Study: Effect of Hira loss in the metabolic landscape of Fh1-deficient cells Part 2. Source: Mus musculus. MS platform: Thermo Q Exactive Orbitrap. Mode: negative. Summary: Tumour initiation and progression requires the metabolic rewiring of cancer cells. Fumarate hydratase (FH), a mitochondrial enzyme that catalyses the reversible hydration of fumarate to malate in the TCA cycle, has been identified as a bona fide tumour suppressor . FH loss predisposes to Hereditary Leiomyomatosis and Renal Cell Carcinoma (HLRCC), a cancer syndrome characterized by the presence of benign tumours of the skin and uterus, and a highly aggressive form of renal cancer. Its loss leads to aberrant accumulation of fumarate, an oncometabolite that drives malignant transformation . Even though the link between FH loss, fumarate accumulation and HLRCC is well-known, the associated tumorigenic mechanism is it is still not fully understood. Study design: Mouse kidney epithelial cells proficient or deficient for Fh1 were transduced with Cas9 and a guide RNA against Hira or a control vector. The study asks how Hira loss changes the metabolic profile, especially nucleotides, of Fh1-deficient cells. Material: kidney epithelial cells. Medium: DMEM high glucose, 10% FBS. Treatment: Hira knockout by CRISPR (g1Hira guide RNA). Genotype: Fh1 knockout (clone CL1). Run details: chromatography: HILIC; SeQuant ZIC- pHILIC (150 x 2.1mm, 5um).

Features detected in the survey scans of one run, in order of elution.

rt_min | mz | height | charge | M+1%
1.35 | 307.156 | 1.8e5 | - | -
1.35 | 265.181 | 1.6e5 | - | -
1.35 | 343.322 | 1.5e5 | - | -
1.35 | 195.139 | 1.4e5 | - | -
1.35 | 257.176 | 1.3e5 | - | -
1.35 | 239.093 | 1.2e5 | - | -
1.35 | 123.902 | 1.2e5 | - | -
1.35 | 295.155 | 1.1e5 | - | -
1.35 | 287.223 | 8.9e4 | - | -
1.37 | 248.080 | 1.0e6 | 2 | 31
1.37 | 199.170 | 1.0e6 | 1 | 14
1.37 | 269.140 | 9.3e5 | 1 | 14
1.37 | 315.291 | 9.0e5 | 1 | 26
1.37 | 411.240 | 7.4e5 | 1 | 24
1.37 | 221.155 | 6.7e5 | - | -
1.37 | 365.140 | 6.5e5 | 1 | 24
1.37 | 239.060 | 5.6e5 | - | -
1.37 | 241.145 | 3.5e5 | - | -
1.37 | 522.284 | 3.4e5 | 1 | 38
1.37 | 291.160 | 3.0e5 | - | -
1.37 | 98.813 | 2.4e5 | - | -
1.37 | 223.134 | 2.2e5 | - | -
1.37 | 241.072 | 2.2e5 | - | -
1.37 | 524.300 | 2.1e5 | - | -
1.37 | 435.252 | 1.9e5 | - | -
1.37 | 479.298 | 1.7e5 | - | -
1.37 | 242.122 | 1.7e5 | - | -
1.37 | 255.124 | 1.7e5 | - | -
1.37 | 467.279 | 1.7e5 | - | -
1.37 | 296.132 | 1.7e5 | - | -
1.37 | 640.391 | 1.6e5 | - | -
1.37 | 313.239 | 1.5e5 | - | -
1.37 | 261.134 | 1.5e5 | - | -
1.37 | 492.347 | 1.4e5 | - | -
1.37 | 273.134 | 1.3e5 | - | -
1.37 | 225.150 | 1.3e5 | - | -
1.37 | 311.223 | 1.2e5 | - | -
1.37 | 375.218 | 1.2e5 | - | -
1.37 | 197.155 | 9.7e4 | - | -
1.37 | 481.314 | 8.8e4 | - | -
1.39 | 135.066 | 6.8e5 | - | -
1.39 | 599.321 | 6.6e5 | 1 | 36
1.39 | 597.305 | 6.1e5 | - | -
1.39 | 209.155 | 5.5e5 | - | -
1.39 | 409.224 | 4.0e5 | - | -
1.39 | 619.290 | 3.7e5 | 1 | 34
1.39 | 325.166 | 3.2e5 | - | -
1.39 | 211.134 | 3.1e5 | - | -
1.39 | 571.290 | 2.5e5 | - | -
1.39 | 235.134 | 2.0e5 | - | -
1.39 | 223.028 | 1.9e5 | - | -
1.39 | 207.139 | 1.9e5 | - | -
1.39 | 526.295 | 1.8e5 | - | -
1.39 | 372.161 | 1.4e5 | - | -
1.39 | 291.197 | 1.4e5 | - | -
1.39 | 610.373 | 1.4e5 | - | -
1.39 | 313.275 | 1.4e5 | - | -
1.39 | 593.274 | 1.3e5 | - | -
1.39 | 443.229 | 1.2e5 | - | -
1.39 | 307.167 | 1.2e5 | - | -
1.39 | 249.078 | 1.1e5 | - | -
1.39 | 381.231 | 9.9e4 | - | -
1.41 | 584.359 | 6.6e5 | 1 | 36
1.41 | 524.279 | 6.4e5 | 1 | 34
1.41 | 216.106 | 4.9e5 | - | -
1.41 | 462.300 | 4.2e5 | - | -
1.41 | 427.234 | 3.0e5 | - | -
1.41 | 498.290 | 2.7e5 | - | -
1.41 | 474.235 | 2.3e5 | - | -
1.41 | 213.150 | 1.9e5 | - | -
1.41 | 604.327 | 1.7e5 | - | -
1.41 | 169.123 | 1.4e5 | - | -
1.41 | 466.331 | 1.4e5 | - | -
1.41 | 281.176 | 1.2e5 | - | -
1.41 | 630.342 | 1.1e5 | - | -
1.41 | 407.221 | 1.1e5 | - | -
1.41 | 286.138 | 1.0e5 | - | -
1.41 | 724.485 | 8.9e4 | - | -
1.43 | 436.284 | 1.1e6 | 1 | 25
1.43 | 478.294 | 6.3e5 | - | -
1.43 | 464.315 | 5.6e5 | 1 | 33
1.43 | 480.310 | 3.4e5 | - | -
1.43 | 502.295 | 2.4e5 | - | -
1.43 | 322.166 | 2.2e5 | - | -
1.43 | 327.181 | 2.1e5 | - | -
1.43 | 429.080 | 1.5e5 | - | -
1.43 | 351.218 | 1.4e5 | - | -
1.43 | 229.145 | 1.4e5 | - | -
1.43 | 476.278 | 1.2e5 | - | -
1.43 | 215.129 | 1.2e5 | - | -
1.43 | 417.227 | 8.9e4 | - | -
1.46 | 438.300 | 5.8e5 | 1 | 24
1.46 | 202.091 | 3.7e5 | - | -
1.46 | 542.347 | 3.4e5 | 1 | 30
1.46 | 452.279 | 2.9e5 | - | -
1.46 | 540.332 | 2.2e5 | - | -
1.46 | 173.118 | 1.7e5 | - | -
1.46 | 475.170 | 1.7e5 | - | -
1.46 | 409.236 | 1.7e5 | - | -
1.46 | 369.193 | 1.6e5 | - | -
